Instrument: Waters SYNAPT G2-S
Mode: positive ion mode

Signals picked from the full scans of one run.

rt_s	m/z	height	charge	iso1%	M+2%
659	465.172	5.5e2	-	-	-
659	337.102	4.4e2	-	-	-
659	802.797	3.8e2	-	-	-
659	177.139	3.6e2	-	-	-
659	329.229	3.4e2	-	-	-
659	163.123	3.4e2	-	-	-
659	498.901	3.1e2	-	-	-
659	401.141	2.8e2	-	-	-
659	189.052	2.5e2	-	-	-
659	421.203	2.0e2	-	-	-
663	180.113	4.4e2	-	-	-
663	549.196	3.3e2	-	-	-
667	111.092	1.0e3	-	-	-
667	274.098	3.8e2	-	-	-
667	201.111	3.7e2	-	-	-
667	305.156	3.7e2	-	-	-
667	452.833	3.6e2	-	-	-
667	181.097	2.8e2	-	-	-
667	294.939	2.5e2	-	-	-
667	221.077	2.2e2	-	-	-
667	792.765	2.1e2	-	-	-
667	204.112	2.0e2	-	-	-
671	152.119	6.3e2	-	-	-
671	244.924	3.8e2	-	-	-
671	302.079	3.1e2	-	-	-
671	175.131	3.0e2	-	-	-
671	120.082	2.9e2	-	-	-
671	832.684	2.8e2	-	-	-
671	152.082	2.8e2	-	-	-
671	698.774	2.4e2	-	-	-
671	448.886	2.3e2	-	-	-
671	121.076	2.3e2	-	-	-
671	661.274	2.0e2	-	-	-
675	611.422	8.7e2	-	-	-
675	509.322	6.0e2	-	-	-
675	194.130	3.1e2	-	-	-
675	377.177	2.6e2	-	-	-
675	286.952	2.5e2	-	-	-
675	231.138	2.4e2	-	-	-
679	135.092	3.7e2	-	-	-
679	141.103	3.1e2	-	-	-
679	803.654	3.1e2	-	-	-
679	150.092	2.6e2	-	-	-
679	126.093	2.2e2	-	-	-
679	437.205	2.1e2	-	-	-
684	357.147	1.2e3	-	-	-
684	429.240	1.1e3	-	-	-
684	151.124	5.8e2	-	-	-
684	149.107	4.6e2	-	-	-
684	255.120	3.9e2	-	-	-
684	533.220	3.3e2	-	-	-
684	682.790	2.9e2	-	-	-
684	163.087	2.1e2	-	-	-
684	417.115	2.1e2	-	-	-
687	373.121	1.3e3	-	-	-
687	167.079	3.9e2	-	-	-
687	126.111	2.6e2	-	-	-
687	640.820	2.0e2	-	-	-
687	162.127	1.9e2	-	-	-
690	389.093	5.9e2	-	-	-
690	441.107	4.2e2	-	-	-
690	342.857	3.9e2	-	-	-
690	155.118	2.7e2	-	-	-
690	274.174	2.7e2	-	-	-
690	606.782	2.6e2	-	-	-
695	421.149	5.0e2	-	-	-
695	240.003	3.8e2	-	-	-
695	558.096	3.7e2	-	-	-
695	313.235	3.4e2	-	-	-
695	207.113	3.4e2	-	-	-
695	167.087	3.2e2	-	-	-
695	181.108	2.8e2	-	-	-
695	740.752	2.7e2	-	-	-
695	207.124	2.2e2	-	-	-
695	189.140	1.5e2	-	-	-
695	395.236	1.5e2	-	-	-
699	375.214	1.9e3	-	-	-
699	130.066	6.5e2	-	-	-
699	485.303	6.3e2	-	-	-
699	389.095	4.9e2	-	-	-
699	277.106	3.7e2	-	-	-
699	216.125	3.6e2	-	-	-
699	355.151	3.4e2	-	-	-
699	396.874	3.0e2	-	-	-
699	400.820	2.7e2	-	-	-
699	441.109	2.5e2	-	-	-
699	425.133	2.4e2	-	-	-
699	577.244	1.7e2	-	-	-
703	137.108	1.1e3	-	-	-
703	779.149	1.0e3	-	-	-
703	780.150	8.8e2	1	67	49
703	160.098	4.1e2	-	-	-
703	356.192	3.2e2	-	-	-
703	480.833	3.1e2	-	-	-
703	366.241	3.0e2	-	-	-
703	162.113	2.7e2	-	-	-
703	808.742	2.7e2	-	-	-
703	386.842	2.5e2	-	-	-
703	829.724	2.0e2	-	-	-
703	402.817	1.6e2	-	-	-
707	122.097	1.2e3	-	-	-
707	164.118	7.5e2	-	-	-
707	182.129	2.8e2	-	-	-
707	259.152	2.6e2	-	-	-
707	338.286	2.4e2	-	-	-
707	247.168	2.3e2	-	-	-
707	262.181	2.1e2	-	-	-
711	245.100	9.1e2	-	-	-
711	230.143	7.7e2	-	-	-
711	682.795	5.4e2	-	-	-
711	258.279	4.8e2	-	-	-
711	155.155	2.9e2	-	-	-
711	194.129	2.7e2	-	-	-
711	232.171	2.4e2	-	-	-
711	505.171	2.1e2	-	-	-
711	145.986	2.1e2	-	-	-
711	378.126	2.0e2	-	-	-
711	205.134	1.6e2	-	-	-
715	139.123	5.7e2	-	-	-
715	274.170	3.5e2	-	-	-
715	166.951	2.7e2	-	-	-
715	261.074	2.7e2	-	-	-
715	179.128	2.5e2	-	-	-
715	631.274	2.3e2	-	-	-
715	126.066	2.0e2	-	-	-
718	381.109	5.4e2	-	-	-
718	175.133	4.8e2	-	-	-
718	161.108	3.4e2	-	-	-
718	153.067	3.3e2	-	-	-
718	550.624	3.2e2	-	-	-
718	566.888	3.0e2	-	-	-
718	429.317	1.9e2	-	-	-
723	289.068	6.0e2	-	-	-
723	818.671	4.8e2	-	-	-
723	384.840	4.2e2	-	-	-
723	227.124	3.2e2	-	-	-
723	181.115	2.5e2	-	-	-
723	350.253	2.5e2	-	-	-
723	557.088	2.1e2	-	-	-
723	208.144	2.1e2	-	-	-
723	559.088	2.0e2	-	-	-
723	141.066	1.8e2	-	-	-
726	230.248	6.6e2	-	-	-
726	337.233	3.3e2	-	-	-
726	357.150	3.0e2	-	-	-
726	787.592	3.0e2	-	-	-
726	204.126	2.9e2	-	-	-
726	464.859	2.7e2	-	-	-
731	831.689	5.4e2	-	-	-
731	818.776	4.3e2	-	-	-
731	255.122	3.3e2	-	-	-
731	714.749	3.0e2	-	-	-
731	192.138	2.2e2	-	-	-
731	363.102	2.1e2	-	-	-
731	441.298	1.9e2	-	-	-
735	373.124	4.7e2	-	-	-
735	102.128	4.1e2	-	-	-
735	292.072	3.9e2	-	-	-
735	612.183	3.2e2	-	-	-
735	189.103	2.7e2	-	-	-
735	550.628	2.6e2	-	-	-
735	350.267	2.4e2	-	-	-
735	368.424	2.4e2	-	-	-
735	204.150	2.3e2	-	-	-
735	221.164	2.2e2	-	-	-
735	199.126	2.2e2	-	-	-
735	817.678	2.2e2	-	-	-
735	164.083	1.8e2	-	-	-
735	824.725	1.6e2	-	-	-
735	333.334	1.6e2	-	-	-
739	761.568	6.7e2	-	-	-
739	280.097	5.1e2	-	-	-
739	283.225	3.6e2	-	-	-
739	682.802	3.4e2	-	-	-
739	236.165	3.2e2	-	-	-
739	303.101	3.2e2	-	-	-
739	229.157	2.1e2	-	-	-
739	802.697	1.8e2	-	-	-
739	243.159	1.5e2	-	-	-
743	845.696	6.8e2	-	-	-
743	337.104	4.9e2	-	-	-
743	195.124	4.6e2	-	-	-
743	341.265	3.7e2	-	-	-
743	650.843	3.7e2	-	-	-
743	167.118	3.5e2	-	-	-
743	269.137	3.1e2	-	-	-
743	488.269	2.3e2	-	-	-
743	803.648	2.2e2	-	-	-
746	125.108	2.0e3	-	-	-
746	109.076	8.9e2	-	-	-
746	191.129	5.2e2	-	-	-
746	148.112	5.2e2	-	-	-
746	505.165	3.3e2	-	-	-
746	836.740	2.8e2	-	-	-
746	284.332	2.4e2	-	-	-
746	180.103	2.2e2	-	-	-
746	126.086	1.9e2	-	-	-
751	377.121	1.2e3	-	-	-
751	413.269	7.5e2	-	-	-
751	177.102	3.6e2	-	-	-
751	402.356	3.5e2	-	-	-
751	347.129	3.1e2	-	-	-
751	588.805	3.0e2	-	-	-
751	138.092	2.9e2	-	-	-
751	255.979	2.7e2	-	-	-
751	302.077	2.7e2	-	-	-
751	386.845	2.0e2	-	-	-
754	182.058	1.1e3	-	-	-
754	233.078	7.2e2	-	-	-
754	139.098	6.6e2	-	-	-
754	614.813	5.4e2	-	-	-
754	653.289	3.2e2	-	-	-
754	688.741	2.7e2	-	-	-
754	241.177	2.3e2	-	-	-
754	595.235	1.5e2	-	-	-
759	123.092	1.6e3	-	-	-
759	333.094	1.2e3	-	-	-
759	179.064	1.2e3	-	-	-
759	382.315	7.0e2	-	-	-
759	332.331	5.1e2	-	-	-
759	376.216	4.6e2	-	-	-
759	149.108	4.3e2	-	-	-
759	304.300	3.7e2	-	-	-
759	343.168	3.5e2	-	-	-
759	617.247	3.4e2	-	-	-
759	164.107	3.3e2	-	-	-
759	317.049	2.9e2	-	-	-
759	337.236	2.4e2	-	-	-
759	257.102	2.2e2	-	-	-
762	483.178	1.2e3	-	-	-
762	499.151	6.8e2	-	-	-
762	354.285	6.4e2	-	-	-
762	134.097	3.5e2	-	-	-
762	103.075	3.2e2	-	-	-
762	609.264	3.1e2	-	-	-
762	834.733	3.1e2	-	-	-
762	175.123	2.9e2	-	-	-
762	104.072	2.2e2	-	-	-
762	572.834	1.8e2	-	-	-
762	376.257	1.6e2	-	-	-
767	467.204	9.3e2	-	-	-
767	139.087	4.7e2	-	-	-
767	220.110	3.2e2	-	-	-
767	366.140	2.8e2	-	-	-
767	366.241	2.8e2	-	-	-
767	178.107	2.7e2	-	-	-
767	338.285	2.7e2	-	-	-
767	359.203	2.5e2	-	-	-
767	126.103	1.9e2	-	-	-
767	193.109	1.8e2	-	-	-
771	188.119	4.1e2	-	-	-
771	120.082	2.8e2	-	-	-
771	141.102	2.7e2	-	-	-
771	334.100	2.1e2	-	-	-
771	178.159	1.9e2	-	-	-
771	204.149	1.8e2	-	-	-
774	138.103	1.3e3	-	-	-
774	236.168	5.3e2	-	-	-
774	153.103	5.1e2	-	-	-
774	168.139	2.7e2	-	-	-
779	218.108	6.5e2	-	-	-
779	166.109	5.0e2	-	-	-
779	163.124	2.5e2	-	-	-
782	245.136	3.9e2	-	-	-
782	194.129	3.7e2	-	-	-
782	262.179	3.4e2	-	-	-
782	192.114	3.0e2	-	-	-
782	150.092	2.7e2	-	-	-
782	140.070	1.5e2	-	-	-
787	150.103	9.6e2	-	-	-
787	355.282	4.1e2	-	-	-
787	329.191	3.0e2	-	-	-
787	202.135	2.4e2	-	-	-
790	162.103	9.2e2	-	-	-
790	139.915	8.9e2	-	-	-
790	107.061	7.6e2	-	-	-
790	239.089	4.5e2	-	-	-
790	165.103	4.4e2	-	-	-
790	274.171	4.1e2	-	-	-
790	133.076	3.8e2	-	-	-
790	190.135	3.7e2	-	-	-
790	414.214	3.7e2	-	-	-
790	166.134	3.4e2	-	-	-
795	387.136	3.1e3	-	-	-
795	105.954	2.9e3	-	-	-
795	146.981	1.5e3	-	-	-
795	403.111	1.4e3	-	-	-
795	698.765	1.2e3	-	-	-
795	164.129	1.1e3	-	-	-
795	206.886	9.6e2	-	-	-
795	110.072	9.0e2	-	-	-
795	290.074	7.9e2	-	-	-
795	177.113	7.4e2	-	-	-
795	426.822	7.2e2	-	-	-
795	395.879	6.9e2	-	-	-
795	817.668	6.2e2	-	-	-
795	479.850	6.1e2	-	-	-
795	249.048	6.0e2	-	-	-
795	259.915	5.9e2	-	-	-
795	459.180	5.5e2	-	-	-
795	767.774	5.2e2	-	-	-
795	536.791	5.1e2	-	-	-
795	318.123	4.8e2	-	-	-
795	178.123	4.7e2	-	-	-
795	290.847	4.5e2	-	-	-
795	533.219	4.4e2	-	-	-
795	229.105	4.1e2	-	-	-
795	593.219	3.6e2	-	-	-
795	123.942	3.4e2	-	-	-
799	128.144	3.0e3	-	-	-
799	148.087	2.6e3	-	-	-
799	189.114	2.1e3	-	-	-
799	232.897	1.8e3	-	-	-
799	546.823	1.8e3	-	-	-
799	264.844	1.4e3	-	-	-
799	112.896	1.2e3	-	-	-
799	339.157	1.2e3	-	-	-
799	480.834	1.1e3	-	-	-
799	464.860	1.1e3	-	-	-
799	740.756	1.1e3	-	-	-
799	494.809	1.1e3	-	-	-
799	630.784	9.9e2	-	-	-
799	520.819	9.9e2	-	-	-
799	698.774	9.8e2	-	-	-
799	136.113	9.3e2	-	-	-
799	276.872	9.3e2	-	-	-
799	562.796	9.3e2	-	-	-
799	134.071	9.0e2	-	-	-
799	250.867	8.6e2	-	-	-
799	846.699	7.5e2	-	-	-
799	604.780	6.6e2	-	-	-
799	714.747	6.6e2	-	-	-
799	386.842	6.6e2	-	-	-
799	818.672	6.4e2	-	-	-
799	455.123	6.2e2	-	-	-
799	449.198	5.8e2	-	-	-
799	108.081	5.6e2	-	-	-
799	547.835	5.4e2	-	-	-
799	756.734	4.9e2	-	-	-
799	606.775	4.4e2	-	-	-
799	751.805	4.3e2	-	-	-
799	646.757	4.2e2	-	-	-
799	454.829	3.8e2	-	-	-
799	674.767	3.8e2	-	-	-
799	538.795	3.3e2	-	-	-
802	194.118	3.4e3	-	-	-
802	213.112	3.2e3	-	-	-
802	125.071	9.9e2	-	-	-
802	144.081	9.7e2	-	-	-
802	216.922	7.4e2	-	-	-
802	126.079	6.8e2	-	-	-
807	133.064	1.2e3	-	-	-
807	174.091	4.5e2	-	-	-
810	131.930	3.1e3	-	-	-
810	241.884	2.6e3	-	-	-
810	156.890	2.3e3	-	-	-
810	213.889	1.7e3	-	-	-
810	197.917	1.5e3	-	-	-
810	225.912	1.5e3	-	-	-
810	186.901	6.4e2	-	-	-
810	132.955	4.4e2	-	-	-
810	112.007	3.7e2	-	-	-
810	211.932	2.7e2	-	-	-
815	160.965	7.9e2	-	-	-
815	115.980	7.1e2	-	-	-
815	229.860	2.6e2	-	-	-
819	247.893	1.5e3	-	-	-
819	279.864	1.0e3	-	-	-
819	347.816	6.6e2	-	-	-
819	202.895	4.8e2	-	-	-
819	260.887	4.4e2	-	-	-
819	104.958	3.5e2	-	-	-
819	297.874	2.8e2	-	-	-
819	109.959	2.6e2	-	-	-
823	191.941	2.2e3	-	-	-
823	145.930	1.5e3	-	-	-
823	101.940	1.4e3	-	-	-
823	111.969	1.3e3	-	-	-
823	219.898	7.8e2	-	-	-
823	139.964	7.4e2	-	-	-
823	258.887	7.3e2	-	-	-
823	100.932	7.2e2	-	-	-
823	217.860	6.8e2	-	-	-
823	196.410	6.7e2	-	-	-
823	136.462	4.6e2	-	-	-
823	270.887	4.4e2	-	-	-
823	115.940	4.2e2	-	-	-
823	142.931	3.3e2	-	-	-
823	173.869	3.0e2	-	-	-
823	114.935	2.6e2	-	-	-
823	249.890	1.9e2	-	-	-
827	167.917	2.5e3	-	-	-
827	131.951	2.0e3	-	-	-
827	181.933	1.7e3	-	-	-
827	307.860	1.6e3	-	-	-
827	275.888	1.6e3	-	-	-
827	196.912	1.5e3	-	-	-
827	303.883	1.3e3	-	-	-
827	392.814	1.2e3	-	-	-
827	135.993	1.2e3	-	-	-
